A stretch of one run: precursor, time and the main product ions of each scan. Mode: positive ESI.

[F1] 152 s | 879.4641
INTENSE at m/z 454.2241 879.4627.
MODERATE at m/z 357.1669 455.2272 511.2478 512.2504 721.3908.
FAINT at m/z 127.0562 155.0547 183.1255 187.0845 256.1116 268.1129 325.1384 341.2071 456.2308 495.2888 505.2732 523.2841 693.3582 722.3929.

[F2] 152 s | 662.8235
INTENSE at m/z 203.0810 662.8226.
MODERATE at m/z 110.0383 116.0386 140.0419 231.0783 235.1003 245.0588 253.1120 346.1135 475.1625 605.2911 605.7908.
FAINT at m/z 168.0404 185.0684 217.0614 244.1112 328.1017 358.1512 372.1783 494.2701 494.2972 547.7741 591.2924 606.2935 609.3349 614.2965 622.3315.

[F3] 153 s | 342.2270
INTENSE at m/z 229.1351.
MODERATE at m/z 70.0253 86.0596 183.1252 230.1384.

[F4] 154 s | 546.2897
INTENSE at m/z 233.1094.
MODERATE at m/z 70.0253 116.0386 136.0465 143.0896 234.1125 261.1064 279.1188 376.1768.
FAINT at m/z 171.0513 171.0875 262.1088 268.1493 288.1401 377.1798.

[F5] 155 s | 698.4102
INTENSE at m/z 211.1232 217.0979 312.1786.
MODERATE at m/z 70.0253 171.0880 183.1254 199.0855 215.1183 229.1352 268.1493 294.1668 313.1815 318.1530 383.2197 482.2917 528.2993 529.3020.
FAINT at m/z 143.0895 155.0549 212.1263 218.1008 226.0989 300.1415 319.1562 365.2096 472.2353 483.2950 510.2883.

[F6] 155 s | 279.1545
INTENSE at m/z 86.0594 120.0492.
MODERATE at m/z 70.0252 84.0435 107.0156 129.0720 136.0462 166.0601.
FAINT at m/z 72.0414 103.0200 110.0385 121.0524 130.0744 183.1248 229.1345.

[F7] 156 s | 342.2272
INTENSE at m/z 70.0254 229.1351.
MODERATE at m/z 86.0596 183.1250 230.1381.
FAINT at m/z 184.1286 211.1232.

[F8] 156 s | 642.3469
INTENSE at m/z 226.0990 472.2350.
MODERATE at m/z 70.0253 115.0544 198.1015 227.1017 355.1505 357.1659 455.2090 473.2382.
FAINT at m/z 86.0597 118.0545 143.0894 171.0511 183.1255 217.0981 229.0988 229.1355 241.0635 258.0914 314.1582 356.1530 358.1592 375.1782 456.2112 496.7570 497.2620 612.3091.

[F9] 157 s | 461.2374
INTENSE at m/z 229.1353.
MODERATE at m/z 70.0254 157.0706 205.0789 230.1384.
FAINT at m/z 101.0367 158.0735 183.1255.

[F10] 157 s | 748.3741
INTENSE at m/z 244.1476 748.3730.
MODERATE at m/z 217.1132 226.1356 233.0767 245.1107 245.1508 261.0739 488.2827 489.2856.
FAINT at m/z 70.0253 129.0721 147.0851 185.0688 340.1213 358.1331 391.2256 619.3274 730.3621.

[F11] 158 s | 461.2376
INTENSE at m/z 157.0704 229.1353.
MODERATE at m/z 70.0255 110.0384 178.1095 183.1256 205.0788 223.1353 230.1382 251.1326.
FAINT at m/z 86.0597 101.0366 104.0190 120.0493 158.0740 224.1387.

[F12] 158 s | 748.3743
INTENSE at m/z 244.1476 748.3732.
MODERATE at m/z 217.1134 226.1354 233.0763 245.1106 245.1505 261.0739 488.2824 489.2857.
FAINT at m/z 70.0251 129.0721 147.0849 185.0689 211.1237 229.1351 244.1117 251.1323 340.1216 358.1330 391.2262 576.3483 619.3276 730.3627 731.3647.

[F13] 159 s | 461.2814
INTENSE at m/z 110.0384 223.1355.
MODERATE at m/z 70.0250 86.0594 120.0495 138.0372 157.0704 178.1098 183.1253 206.1074 224.1383 229.1351 251.1325.
FAINT at m/z 101.0366 111.0413 129.0715 136.0466 169.1075 179.1128 201.0999 205.0788 211.1236 230.1376 252.1355 330.1799.

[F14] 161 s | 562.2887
INTENSE at m/z 229.1351.
MODERATE at m/z 104.0189 175.0830 185.0683 203.0806 230.1382.
FAINT at m/z 70.0253 130.0560 360.1847.

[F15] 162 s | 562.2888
INTENSE at m/z 229.1352.
MODERATE at m/z 104.0190 175.0832 185.0686 203.0808 230.1384.
FAINT at m/z 70.0254 130.0561 360.1841.

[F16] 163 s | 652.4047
INTENSE at m/z 244.1113.
MODERATE at m/z 147.0488 169.1084 197.1062 213.1393 245.1137 310.1994.
FAINT at m/z 70.0253 185.1415 227.0832 440.2441.

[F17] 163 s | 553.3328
INTENSE at m/z 229.1355.
MODERATE at m/z 70.0254 183.1255 211.1234 212.0823 230.1386 309.1331 325.1749 357.2031 440.2442 553.3325.
FAINT at m/z 86.0597 167.0562 184.0845 195.0541 213.0851 226.0991 239.1209 267.1184 308.1478 326.1619 343.1866 383.2197 441.2472.

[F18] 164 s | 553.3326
INTENSE at m/z 229.1355.
MODERATE at m/z 70.0255 183.1256 211.1232 212.0822 226.0991 230.1388 309.1326 325.1748 343.1866 357.2029 440.2444 553.3326.
FAINT at m/z 86.0597 167.0561 184.0846 195.0543 213.0845 239.1207 242.1320 243.1161 267.1182 308.1480 326.1618 441.2471.

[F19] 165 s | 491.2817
INTENSE at m/z 136.0464 229.1355.
MODERATE at m/z 70.0252 120.0493 199.0859 217.1130 227.0830 229.0990 230.1385 235.1250 344.1702.
FAINT at m/z 86.0595 110.0380 116.0385 129.0722 137.0501 169.1084 183.0889 183.1254 211.1230 228.0859 245.1084 247.1109 345.1737.

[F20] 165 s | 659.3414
INTENSE at m/z 245.0959.
MODERATE at m/z 217.1132 246.0993 489.2302.
FAINT at m/z 70.0253 171.0879 268.1495 392.1733 490.2331.

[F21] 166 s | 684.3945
INTENSE at m/z 230.0942 243.1158.
MODERATE at m/z 215.1186 231.0970 244.1189 356.2076 357.2105.
FAINT at m/z 86.0597 185.1414 213.0663 329.1700 427.2846 455.2805.

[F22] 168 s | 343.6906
INTENSE at m/z 70.0253 169.0829 214.1090.
MODERATE at m/z 112.0542 120.0491 127.0561 155.0546 157.0816 186.1113 197.0808 215.1122 217.1129 229.1350 311.1693.
FAINT at m/z 140.0529 142.0685 154.0704 170.0857 183.1252 198.0841 230.1380 274.1392 294.1422 310.1847.

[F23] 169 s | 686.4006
INTENSE at m/z 686.4005.
MODERATE at m/z 229.1353 573.3136 669.3737.
FAINT at m/z 70.0253 112.0543 155.0547 157.0817 169.0831 197.0810 214.1091 215.1179 217.1127 230.0940 230.1387 243.1156 356.2072 371.1983 413.2226 414.2243 430.2500 441.2182 458.2456 556.2864 557.2899 574.3154 670.3764 671.3790.

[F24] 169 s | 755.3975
INTENSE at m/z 212.0819 229.1353 440.2437.
MODERATE at m/z 184.0844 230.1383 244.1111 441.2469.
FAINT at m/z 70.0253 86.0596 167.0559 195.0539 201.1013 213.0848 309.1355 316.1371 326.1597 343.1867 413.1952 423.2168 527.2424 755.3964.

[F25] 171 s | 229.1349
INTENSE at m/z 70.0248.
MODERATE at m/z 71.0292 155.0334.
FAINT at m/z 84.0427 86.0582 109.0421 115.0207 120.0471 137.0445 154.0349 156.0340 157.0328 158.0666 160.0468 173.0631 183.0330 185.0828 186.1087 189.0550 190.0602 213.0579 229.1347.

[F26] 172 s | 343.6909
INTENSE at m/z 70.0253 169.0829 214.1091.
MODERATE at m/z 112.0544 120.0493 127.0560 154.0704 155.0547 157.0815 186.1109 197.0806 215.1125 217.1130 229.1347 311.1691.
FAINT at m/z 115.0545 140.0530 142.0689 156.0531 170.0859 183.1253 230.1379 274.1399 294.1406 310.1856.

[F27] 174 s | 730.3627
INTENSE at m/z 244.1476 730.3621.
MODERATE at m/z 147.0851 217.1133 226.1355 245.1508 340.1213 488.2825.
FAINT at m/z 70.0253 129.0720 245.1105 391.2256 459.2007 489.2854.

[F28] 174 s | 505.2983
INTENSE at m/z 229.1350.
MODERATE at m/z 70.0252 136.0463 230.1381 249.1417.
FAINT at m/z 86.0595 137.0499 183.1255.

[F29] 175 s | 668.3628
INTENSE at m/z 229.1353 244.1110 341.1702.
MODERATE at m/z 70.0254 120.0490 147.0484 183.1254 184.0840 201.1015 212.0819 230.1382 245.1106 278.1341 296.1467 336.1430 342.1734 440.2434.
FAINT at m/z 129.0722 167.0562 211.1231 226.0987 227.0835 269.0917 343.1843 363.1678 388.1607 395.2209 441.2437.

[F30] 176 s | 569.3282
INTENSE at m/z 231.0785.
MODERATE at m/z 226.0992 230.0944 232.0816 339.1913 468.2406.
FAINT at m/z 70.0254 129.0722 243.1174 356.2093 469.2433.

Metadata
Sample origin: Paenibacillus
MS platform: impact HD
Treatment: coffee extract
Time: 48 h
Material: bacterial culture extract
Medium: BHI
Dataset: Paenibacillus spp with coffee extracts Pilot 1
